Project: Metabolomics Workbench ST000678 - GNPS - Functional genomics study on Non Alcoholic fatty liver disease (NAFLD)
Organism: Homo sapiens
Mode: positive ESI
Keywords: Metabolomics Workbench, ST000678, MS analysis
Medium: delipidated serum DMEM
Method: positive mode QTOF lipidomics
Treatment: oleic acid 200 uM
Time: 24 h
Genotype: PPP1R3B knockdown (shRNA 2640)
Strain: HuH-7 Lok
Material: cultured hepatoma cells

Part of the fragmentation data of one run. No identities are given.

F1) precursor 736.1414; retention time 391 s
- 125.000 (5)
- 184.073 (100)
- 185.076 (27)
- 186.077 (6)

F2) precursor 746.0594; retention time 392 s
- 184.072 (100)
- 185.077 (4)
- 285.244 (9)
- 311.258 (11)
- 313.273 (15)
- 339.288 (13)
- 549.490 (49)
- 567.494 (14)
- 603.528 (9)
- 604.528 (24)
- 697.474 (6)
- 698.477 (6)
- 734.573 (54)
- 735.575 (45)
- 746.063 (20)

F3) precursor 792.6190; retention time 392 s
- 184.073 (29)
- 605.550 (6)
- 606.555 (8)
- 607.557 (43)
- 651.533 (100)
- 734.570 (95)

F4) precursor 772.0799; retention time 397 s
- 184.072 (42)
- 599.503 (10)
- 600.506 (8)
- 723.492 (17)
- 724.503 (11)
- 760.582 (100)
- 761.587 (86)
- 772.075 (28)

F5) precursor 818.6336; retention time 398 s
- 184.073 (12)
- 760.585 (100)
- 818.633 (24)

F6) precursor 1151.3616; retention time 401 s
- 184.070 (11)
- 599.490 (11)
- 723.474 (8)
- 734.562 (4)
- 748.568 (9)
- 760.588 (100)
- 761.579 (5)
- 782.526 (8)
- 782.565 (93)
- 782.645 (7)
- 786.595 (16)
- 810.598 (59)
- 1151.358 (53)

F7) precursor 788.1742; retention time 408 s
- 125.000 (5)
- 184.073 (100)
- 185.076 (29)
- 186.078 (6)

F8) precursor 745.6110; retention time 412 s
- 603.535 (31)
- 604.537 (100)

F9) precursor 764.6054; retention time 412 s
- 124.998 (1)
- 184.073 (11)
- 185.075 (2)
- 186.076 (2)
- 579.533 (13)
- 603.539 (1)
- 623.522 (1)
- 762.145 (2)
- 764.603 (100)

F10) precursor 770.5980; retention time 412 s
- 340.293 (6)
- 341.297 (4)
- 627.534 (11)
- 628.538 (19)
- 629.540 (100)

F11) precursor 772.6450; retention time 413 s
- 184.072 (47)
- 185.077 (5)
- 313.272 (5)
- 341.295 (6)
- 575.506 (6)
- 577.526 (6)
- 603.535 (29)
- 628.527 (4)
- 629.540 (33)
- 630.543 (20)
- 631.546 (100)

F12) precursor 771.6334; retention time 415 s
- 342.307 (5)
- 343.310 (4)
- 628.539 (24)
- 629.541 (21)
- 630.545 (100)

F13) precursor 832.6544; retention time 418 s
- 184.073 (12)
- 774.599 (100)
- 832.643 (27)

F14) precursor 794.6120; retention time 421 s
- 367.321 (11)
- 653.549 (100)

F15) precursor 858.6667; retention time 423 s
- 184.073 (10)
- 630.557 (4)
- 675.528 (8)
- 799.519 (8)
- 800.616 (100)

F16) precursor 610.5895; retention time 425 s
- 59.063 (12)
- 264.261 (3)
- 311.256 (3)
- 312.260 (1)
- 312.272 (2)
- 313.266 (4)
- 338.262 (2)
- 339.281 (3)
- 534.524 (5)
- 575.494 (13)
- 593.499 (3)
- 593.532 (2)
- 610.593 (100)

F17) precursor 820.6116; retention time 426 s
- 184.073 (12)
- 679.568 (23)
- 762.602 (100)

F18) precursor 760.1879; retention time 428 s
- 184.073 (100)
- 185.076 (6)
- 618.552 (11)
- 619.557 (24)

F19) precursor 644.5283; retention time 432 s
- 133.095 (7)
- 147.119 (6)
- 183.125 (13)
- 211.141 (5)
- 250.164 (8)
- 293.232 (27)
- 299.258 (100)
- 311.230 (6)
- 311.247 (7)
- 313.271 (6)
- 385.271 (31)
- 459.266 (21)
- 609.462 (6)
- 609.495 (12)
- 627.477 (30)
- 627.520 (21)

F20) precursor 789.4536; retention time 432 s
- 86.098 (4)
- 125.000 (9)
- 184.073 (100)
- 184.962 (6)
- 185.075 (37)
- 525.374 (5)
- 787.101 (21)

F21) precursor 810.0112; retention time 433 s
- 146.981 (6)
- 184.073 (21)
- 605.549 (12)
- 627.533 (48)
- 751.524 (78)
- 788.616 (100)
- 789.610 (24)
- 790.618 (8)

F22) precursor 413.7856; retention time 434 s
- 321.212 (100)
- 323.235 (7)
- 413.784 (21)

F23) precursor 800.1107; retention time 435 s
- 184.072 (53)
- 313.273 (6)
- 339.289 (97)
- 367.317 (5)
- 603.533 (100)
- 621.543 (31)
- 627.525 (6)
- 658.582 (6)
- 751.525 (5)
- 752.539 (6)
- 788.619 (45)
- 789.616 (49)
- 800.101 (13)

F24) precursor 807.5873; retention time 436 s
- 184.071 (5)
- 504.357 (14)
- 506.352 (5)
- 579.533 (100)
- 622.598 (9)
- 624.568 (31)
- 666.568 (7)
- 720.546 (44)
- 720.586 (4)
- 748.544 (17)
- 748.572 (19)
- 748.599 (10)
- 789.659 (4)

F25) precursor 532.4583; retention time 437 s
- 143.016 (26)
- 329.214 (33)
- 515.412 (100)

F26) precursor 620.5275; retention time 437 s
- 135.121 (2)
- 257.225 (7)
- 259.200 (3)
- 269.225 (5)
- 275.220 (3)
- 275.243 (2)
- 285.247 (3)
- 287.239 (7)
- 297.236 (7)
- 299.259 (36)
- 309.247 (6)
- 311.259 (28)
- 313.275 (6)
- 325.267 (4)
- 325.283 (2)
- 335.261 (2)
- 339.284 (3)
- 349.271 (10)
- 349.288 (3)
- 351.289 (12)
- 361.266 (2)
- 361.276 (3)
- 525.204 (3)
- 525.222 (2)
- 585.493 (41)
- 603.473 (6)
- 603.494 (7)
- 603.515 (11)
- 620.526 (100)

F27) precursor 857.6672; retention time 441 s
- 184.076 (21)
- 629.551 (62)
- 762.522 (6)
- 770.571 (84)
- 799.673 (100)
- 815.651 (6)
- 857.674 (81)

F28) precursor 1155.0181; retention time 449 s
- 588.532 (100)
- 589.478 (23)
- 1155.021 (69)

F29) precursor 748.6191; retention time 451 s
- 184.073 (14)
- 605.550 (3)
- 606.554 (4)
- 607.555 (34)
- 748.613 (100)

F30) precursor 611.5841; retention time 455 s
- 311.259 (39)
- 312.262 (42)
- 313.274 (6)
- 314.278 (6)
- 338.278 (4)
- 339.290 (54)
- 340.294 (63)
- 576.507 (100)
- 594.518 (14)

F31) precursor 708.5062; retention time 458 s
- 383.143 (3)
- 439.207 (4)
- 495.263 (15)
- 551.331 (17)
- 607.391 (30)
- 663.456 (62)
- 708.511 (100)

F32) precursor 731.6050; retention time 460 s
- 294.316 (4)
- 311.264 (14)
- 312.259 (10)
- 314.287 (4)
- 339.288 (98)
- 340.293 (100)
- 392.293 (54)
- 393.296 (55)
- 420.315 (4)
- 421.332 (7)
- 462.298 (6)
- 467.326 (5)
- 590.558 (63)
- 713.588 (8)

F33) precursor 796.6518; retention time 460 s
- 184.073 (8)
- 250.252 (19)
- 598.584 (10)
- 616.602 (40)
- 634.621 (6)
- 655.567 (23)
- 737.557 (5)
- 778.650 (100)

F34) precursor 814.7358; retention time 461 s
- 125.000 (5)
- 184.073 (100)
- 185.076 (34)
- 796.680 (15)
- 812.087 (7)

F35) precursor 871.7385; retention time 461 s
- 184.073 (16)
- 813.685 (100)
- 871.726 (12)

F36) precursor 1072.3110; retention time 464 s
- 221.083 (1)
- 223.068 (1)
- 266.999 (1)
- 281.051 (4)
- 297.081 (1)
- 341.016 (4)
- 355.071 (14)
- 371.102 (13)
- 415.037 (1)
- 429.090 (9)
- 445.119 (9)
- 503.111 (5)
- 519.142 (2)
- 577.128 (2)
- 664.462 (2)
- 665.459 (2)
- 682.501 (1)
- 815.188 (1)
- 1021.232 (1)
- 1037.273 (10)
- 1072.308 (100)

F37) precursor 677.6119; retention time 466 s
- 59.063 (100)
- 579.509 (4)
- 579.540 (19)
- 659.642 (10)
- 660.520 (8)

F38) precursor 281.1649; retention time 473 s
- 122.034 (5)
- 149.022 (52)
- 150.025 (83)
- 151.027 (100)
- 205.087 (5)
- 206.090 (7)
- 207.090 (15)
- 281.165 (21)

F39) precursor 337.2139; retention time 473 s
- 59.063 (100)
- 254.179 (6)
- 279.102 (12)
- 337.209 (63)

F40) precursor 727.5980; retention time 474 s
- 59.062 (5)
- 295.201 (6)
- 607.462 (26)
- 667.484 (100)
- 686.440 (26)
